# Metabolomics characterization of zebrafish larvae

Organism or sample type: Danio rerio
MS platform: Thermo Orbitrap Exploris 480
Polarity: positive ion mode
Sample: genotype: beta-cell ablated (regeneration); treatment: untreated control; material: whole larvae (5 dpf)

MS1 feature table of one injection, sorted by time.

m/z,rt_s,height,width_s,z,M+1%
366.137,168,8.6e4,3,-,-
213.148,168,7.2e4,5,-,-
820.476,169,4.2e5,4,1,43
707.795,169,3.6e5,5,3,107
722.472,169,3.5e5,4,3,91
568.375,169,3.1e5,3,2,70
366.202,169,2.9e5,4,-,-
737.146,169,2.2e5,5,3,102
309.052,169,2.0e5,3,-,-
222.070,169,2.0e5,4,-,-
428.312,169,1.8e5,4,-,-
247.111,169,1.7e5,3,-,-
565.139,169,1.6e5,4,-,-
756.481,169,1.5e5,3,-,-
245.059,169,1.4e5,3,-,-
552.294,169,1.3e5,4,-,-
228.159,169,1.3e5,5,-,-
313.075,169,1.3e5,14,-,-
281.086,169,1.2e5,7,-,-
448.190,169,1.1e5,3,-,-
386.276,169,1.0e5,7,-,-
794.460,169,9.7e4,3,-,-
363.220,169,9.4e4,3,-,-
374.211,169,9.1e4,4,-,-
576.338,169,7.8e4,3,-,-
190.090,169,7.7e4,5,-,-
793.580,169,7.3e4,12,-,-
144.982,169,5.3e5,17,-,-
752.486,169,5.3e5,5,1,34
876.537,169,4.4e5,6,1,58
380.182,169,3.9e5,4,-,-
536.252,169,3.3e5,5,1,26
557.619,169,3.2e5,4,2,43
557.368,169,2.9e5,4,2,71
579.632,169,2.9e5,4,-,-
546.612,169,2.8e5,5,-,-
814.523,169,2.7e5,4,1,63
579.381,169,2.4e5,5,2,110
590.639,169,2.2e5,4,-,-
751.821,169,1.9e5,4,3,103
719.467,169,1.7e5,5,2,69
296.170,169,1.6e5,4,-,-
741.481,169,1.5e5,5,2,64
601.395,169,1.5e5,3,2,104
780.481,169,1.5e5,3,-,-
841.715,169,1.4e5,5,-,-
708.422,169,1.4e5,7,-,-
535.355,169,1.3e5,7,-,-
620.365,169,1.3e5,3,-,-
266.106,169,1.2e5,3,-,-
766.498,169,1.1e5,4,3,132
254.160,169,9.9e4,6,-,-
251.139,169,9.0e4,4,-,-
315.174,170,6.1e5,4,1,19
287.196,170,5.8e5,4,-,-
245.138,170,3.1e5,4,-,-
568.626,170,2.8e5,5,2,54
547.194,170,2.7e5,4,-,-
333.173,170,2.7e5,5,-,-
612.653,170,2.6e5,4,-,-
801.685,170,2.6e5,3,1,42
601.645,170,2.5e5,3,-,-
239.103,170,2.2e5,5,-,-
590.890,170,2.0e5,5,-,-
466.410,170,1.9e5,13,-,-
726.470,170,1.8e5,5,1,39
204.123,170,1.7e5,3,-,-
763.492,170,1.7e5,4,2,74
702.471,170,1.6e5,5,-,-
205.159,170,1.5e5,4,-,-
272.258,170,1.5e5,3,-,-
170.154,170,1.4e5,3,-,-
263.149,170,1.2e5,3,-,-
148.039,170,1.2e5,10,-,-
796.182,170,1.1e5,3,-,-
248.095,170,1.1e5,5,-,-
337.143,170,8.4e4,10,-,-
378.358,171,6.4e5,13,1,26
200.164,171,5.6e5,4,-,-
299.103,171,5.6e5,3,-,-
422.384,171,4.2e5,12,1,30
313.148,171,4.1e5,4,-,-
580.147,171,3.7e5,3,-,-
286.102,171,3.5e5,4,-,-
298.101,171,3.3e5,3,-,-
324.138,171,3.0e5,3,-,-
716.450,171,2.0e5,3,-,-
268.089,171,1.9e5,3,-,-
253.164,171,1.8e5,6,-,-
288.219,171,1.7e5,4,-,-
209.138,171,1.7e5,5,-,-
623.658,171,1.7e5,4,-,-
476.148,171,1.6e5,5,-,-
354.058,171,1.5e5,4,-,-
316.129,171,1.5e5,3,-,-
459.146,171,1.4e5,3,-,-
405.357,171,1.4e5,9,-,-
172.097,171,1.4e5,3,-,-
428.258,171,1.3e5,3,-,-
510.436,171,1.3e5,7,-,-
478.164,171,1.2e5,5,-,-
71.031,171,1.2e5,3,-,-
674.439,171,1.1e5,3,-,-
226.165,171,1.1e5,3,-,-
97.040,171,8.1e4,19,-,-
705.589,171,5.5e5,4,1,50
361.331,171,5.1e5,14,-,-
887.564,171,5.1e5,19,-,-
269.070,171,5.0e5,3,-,-
270.191,171,3.6e5,4,-,-
522.237,171,3.5e5,4,-,-
358.140,171,3.1e5,5,-,-
636.423,171,3.1e5,5,1,32
763.532,171,2.7e5,17,-,-
759.638,171,2.6e5,3,-,-
379.300,171,2.6e5,3,-,-
731.606,171,2.3e5,3,-,-
361.107,171,2.2e5,3,-,-
741.592,171,1.9e5,3,-,-
432.250,171,1.8e5,3,-,-
258.170,171,1.8e5,3,-,-
314.217,171,1.7e5,5,-,-
676.455,171,1.7e5,4,-,-
612.403,171,1.6e5,4,-,-
812.541,171,1.6e5,26,1,54
223.154,171,1.5e5,3,-,-
623.408,171,1.5e5,6,-,-
862.562,171,1.5e5,6,1,72
397.311,171,1.4e5,5,-,-
785.506,171,1.4e5,4,-,-
694.463,171,1.1e5,5,-,-
660.423,171,1.0e5,3,-,-
376.223,171,9.8e4,6,-,-
634.665,171,8.9e4,3,-,-
632.392,171,7.3e4,3,-,-
160.133,172,6.1e5,4,-,-
114.091,172,5.9e5,5,-,-
377.157,172,4.9e5,4,-,-
434.174,172,4.1e5,4,1,30
328.233,172,1.6e5,3,-,-
358.111,172,1.6e5,4,-,-
340.233,172,1.4e5,3,-,-
648.424,172,1.0e5,4,-,-
433.167,173,5.9e5,4,-,-
556.302,173,5.8e5,3,1,26
474.357,173,5.4e5,3,1,47
550.351,173,2.5e5,3,-,-
179.078,173,2.5e5,3,-,-
480.278,173,2.1e5,3,-,-
548.306,173,1.7e5,3,-,-
622.407,173,1.5e5,5,-,-
310.131,173,1.5e5,9,-,-
413.269,173,1.5e5,3,-,-
558.319,173,1.4e5,3,-,-
267.180,173,1.2e5,4,-,-
614.426,173,1.2e5,3,-,-
402.270,173,1.0e5,3,-,-
415.353,173,7.2e5,4,1,24
359.258,173,6.5e5,3,1,30
439.353,173,6.5e5,3,1,23
580.361,173,6.1e5,4,1,38
461.337,173,6.1e5,3,-,-
762.529,173,6.0e5,18,-,-
516.307,173,5.8e5,4,1,30
370.295,173,5.7e5,3,-,-
461.113,173,5.3e5,4,1,31
636.315,173,5.2e5,3,-,-
184.073,173,5.0e5,3,-,-
308.070,173,4.9e5,3,-,-
448.343,173,4.7e5,3,-,-
546.356,173,4.6e5,4,-,-
489.096,173,4.4e5,3,-,-
433.306,173,4.3e5,3,1,27
385.274,173,4.0e5,3,-,-
508.340,173,3.8e5,3,-,-
445.106,173,3.7e5,4,-,-
621.304,173,3.6e5,3,-,-
680.386,173,3.6e5,4,1,39
371.327,173,3.5e5,3,-,-
358.295,173,3.5e5,3,-,-
392.280,173,3.4e5,3,-,-
528.272,173,3.4e5,3,-,-
636.359,173,3.4e5,4,1,37
386.326,173,3.4e5,3,-,-
454.293,173,3.3e5,3,-,-
186.149,173,3.3e5,4,-,-
256.090,173,3.2e5,6,-,-
335.189,173,3.1e5,3,-,-
478.292,173,3.1e5,3,-,-
356.280,173,3.0e5,3,-,-
556.339,173,3.0e5,3,1,54
584.334,173,2.8e5,3,-,-
583.323,173,2.8e5,3,-,-
601.334,173,2.8e5,3,-,-
480.309,173,2.7e5,3,-,-
422.327,173,2.6e5,3,-,-
396.311,173,2.6e5,3,-,-
142.087,173,2.5e5,3,-,-
594.377,173,2.5e5,3,-,-
666.434,173,2.4e5,4,1,45
533.325,173,2.4e5,3,-,-
366.264,173,2.3e5,3,-,-
592.332,173,2.2e5,4,-,-
315.135,173,2.2e5,6,-,-
492.308,173,2.2e5,3,-,-
344.280,173,2.1e5,3,-,-
413.337,173,2.1e5,3,-,-
564.307,173,2.1e5,3,-,-
724.413,173,2.0e5,3,-,-
240.232,173,2.0e5,3,-,-
232.191,173,2.0e5,3,-,-
508.221,173,1.9e5,4,-,-
636.388,173,1.9e5,3,-,-
243.059,173,1.9e5,3,-,-
412.342,173,1.9e5,3,-,-
339.289,173,1.8e5,3,-,-
457.364,173,1.8e5,3,-,-
596.372,173,1.7e5,3,-,-
627.293,173,1.7e5,3,-,-
622.371,173,1.6e5,4,-,-
448.035,173,1.6e5,3,-,-
502.292,173,1.6e5,3,-,-
524.335,173,1.6e5,4,-,-
573.303,173,1.6e5,3,-,-
676.418,173,1.5e5,3,-,-
259.202,173,1.5e5,3,-,-
420.311,173,1.5e5,3,-,-
504.281,173,1.4e5,3,-,-
645.303,173,1.4e5,3,-,-
480.345,173,1.3e5,4,-,-
493.339,173,1.3e5,3,-,-
368.280,173,1.3e5,3,-,-
316.248,173,1.3e5,4,-,-
156.077,173,1.2e5,33,-,-
638.331,173,1.2e5,3,-,-
591.353,173,1.1e5,3,-,-
538.315,173,1.0e5,3,-,-
626.391,173,8.8e4,3,-,-
414.322,173,8.3e4,5,-,-
490.322,173,7.8e4,3,-,-
176.074,173,7.8e4,5,-,-
590.322,174,6.9e5,4,1,35
417.278,174,3.6e5,3,-,-
630.422,174,3.5e5,3,1,40
603.294,174,3.3e5,3,-,-
268.118,174,3.3e5,3,-,-
360.362,174,3.0e5,4,-,-
524.299,174,2.3e5,4,-,-
361.274,174,2.2e5,3,-,-
196.097,174,2.2e5,4,-,-
350.171,174,2.1e5,3,-,-
628.406,174,2.0e5,3,-,-
393.284,174,1.8e5,3,-,-
510.356,174,1.8e5,3,-,-
363.269,174,1.7e5,3,-,-
462.321,174,1.6e5,3,-,-
436.306,174,1.4e5,3,-,-
395.295,174,1.3e5,7,-,-
438.298,174,1.2e5,4,-,-
621.395,174,1.1e5,5,-,-
650.404,174,1.0e5,5,-,-
304.158,174,7.9e4,9,-,-
304.300,175,1.5e5,3,-,-
577.370,175,1.3e5,4,-,-
320.106,175,1.2e5,3,-,-
230.140,175,9.8e4,11,-,-
511.328,175,8.4e4,6,-,-
191.091,175,2.3e5,16,-,-
226.129,175,1.8e5,16,-,-
393.152,175,1.3e5,5,-,-
324.130,175,1.2e5,8,-,-
555.354,175,9.0e4,5,-,-
346.310,175,8.9e4,3,-,-
330.227,175,7.3e4,3,-,-
284.295,176,4.0e5,8,1,18
165.051,176,3.0e5,10,-,-
317.305,176,2.9e5,16,-,-
696.438,176,2.0e5,6,-,-
162.055,176,1.7e5,9,-,-
401.262,176,1.6e5,5,2,42
197.092,176,1.6e5,12,-,-
334.332,176,1.4e5,16,-,-
445.288,176,1.4e5,4,2,55
489.315,176,1.3e5,3,-,-
277.158,176,1.2e5,3,-,-
357.236,176,9.9e4,5,-,-
242.065,176,8.3e4,20,-,-
792.577,176,8.1e4,6,-,-
443.273,177,3.4e5,6,2,45
652.412,177,2.5e5,8,1,45
465.286,177,2.4e5,6,2,44
432.134,177,2.0e5,4,-,-
245.186,177,1.9e5,4,-,-
487.299,177,1.8e5,5,-,-
379.249,177,1.8e5,5,2,38
310.311,177,1.6e5,16,-,-
423.275,177,1.5e5,5,2,53
851.563,177,1.3e5,20,-,-
89.107,177,1.2e5,27,-,-
824.485,177,1.2e5,6,-,-
140.002,177,1.1e5,8,-,-
509.312,177,9.4e4,5,-,-
377.735,177,9.0e4,6,-,-
364.142,177,7.9e4,9,-,-
390.733,177,7.5e4,6,-,-
868.510,177,7.5e4,4,-,-
399.246,177,4.8e5,6,2,34
421.260,177,4.7e5,5,2,38
608.386,177,3.7e5,8,1,27
780.459,177,2.0e5,6,1,45
330.337,177,1.9e5,5,-,-
692.407,178,4.7e5,9,1,32
564.359,178,4.3e5,8,1,25
736.432,178,3.5e5,7,1,34
269.086,178,1.2e5,7,-,-
316.223,178,7.7e4,5,-,-
377.233,179,2.4e5,8,-,-
648.380,179,5.6e5,10,1,32
316.212,179,3.9e5,4,1,22
184.133,179,1.8e5,16,-,-
334.059,179,1.5e5,12,-,-
181.029,179,1.5e5,11,-,-
202.144,179,1.5e5,17,-,-
238.093,179,1.3e5,17,-,-
132.102,179,1.3e5,51,-,-
692.523,179,8.2e4,21,1,52
295.165,179,8.1e4,4,-,-
746.533,180,6.4e5,20,1,47
788.549,180,2.5e5,18,1,44
855.579,180,1.0e5,23,1,30
839.560,181,5.7e5,33,-,-
604.354,181,5.6e5,12,1,33
476.307,181,5.5e5,19,1,23
850.559,181,2.5e5,18,-,-
816.538,181,2.5e5,14,1,42
263.142,181,2.1e5,4,-,-
603.535,181,2.0e5,23,1,46
302.086,181,2.0e5,21,-,-
790.521,181,1.8e5,14,-,-
653.548,181,1.2e5,27,1,42
629.545,181,1.0e5,28,-,-
552.293,181,8.9e4,8,-,-
578.523,181,8.8e4,16,-,-
321.156,181,8.7e4,5,-,-
383.331,181,7.6e4,9,-,-
336.326,181,7.2e4,12,-,-
432.280,181,6.8e5,20,1,21
560.328,181,5.8e5,16,1,27
704.487,181,1.5e5,18,-,-
679.475,181,8.8e4,24,-,-
880.591,183,2.6e5,19,1,49
72.081,183,1.4e5,37,-,-
516.302,184,3.7e5,46,1,26
371.228,184,8.3e4,32,-,-
302.207,184,8.0e4,10,-,-
274.274,184,3.7e5,8,1,17
97.040,184,1.9e5,21,-,-
376.259,184,8.4e4,8,-,-
791.524,185,9.0e4,16,-,-
296.215,185,8.6e4,6,-,-
705.490,185,8.6e4,17,-,-
387.112,186,8.8e4,14,-,-
389.258,187,1.2e5,39,-,-
297.124,187,9.7e4,27,-,-
480.426,188,2.0e5,16,1,31
524.452,188,1.3e5,16,1,39
568.479,188,8.6e4,17,-,-
327.201,188,2.1e5,36,-,-
678.471,188,2.1e5,24,-,-
748.476,188,1.6e5,17,-,-
190.064,189,4.6e5,30,-,-
419.373,189,1.9e5,17,1,32
628.195,189,1.6e5,14,1,59
299.101,189,1.2e5,39,-,-
732.481,190,2.3e5,14,1,43
870.564,190,1.6e5,17,-,-
620.429,190,1.3e5,17,1,35
436.400,191,4.3e5,17,1,27
376.350,191,3.2e5,16,-,-
428.249,191,1.4e5,38,-,-
346.234,191,1.4e5,12,-,-
270.191,191,1.1e5,23,-,-
776.545,191,9.3e4,21,1,51
420.405,192,1.9e5,14,1,30
871.568,192,9.0e4,19,-,-
283.175,193,5.6e5,34,-,-
393.377,193,3.5e5,16,1,13
443.384,193,1.4e5,20,-,-
345.232,193,1.2e5,37,-,-
397.329,194,1.6e5,13,-,-
680.482,194,8.7e4,34,-,-
85.076,195,6.9e5,3,-,-
240.181,195,7.0e5,21,1,13
284.207,195,2.5e5,22,1,14
840.571,195,2.3e5,35,1,44
454.389,196,3.0e5,15,-,-
864.575,197,6.0e5,21,1,61
872.580,197,1.9e5,17,1,61
622.444,197,9.8e4,14,1,39
217.155,197,7.3e4,23,-,-
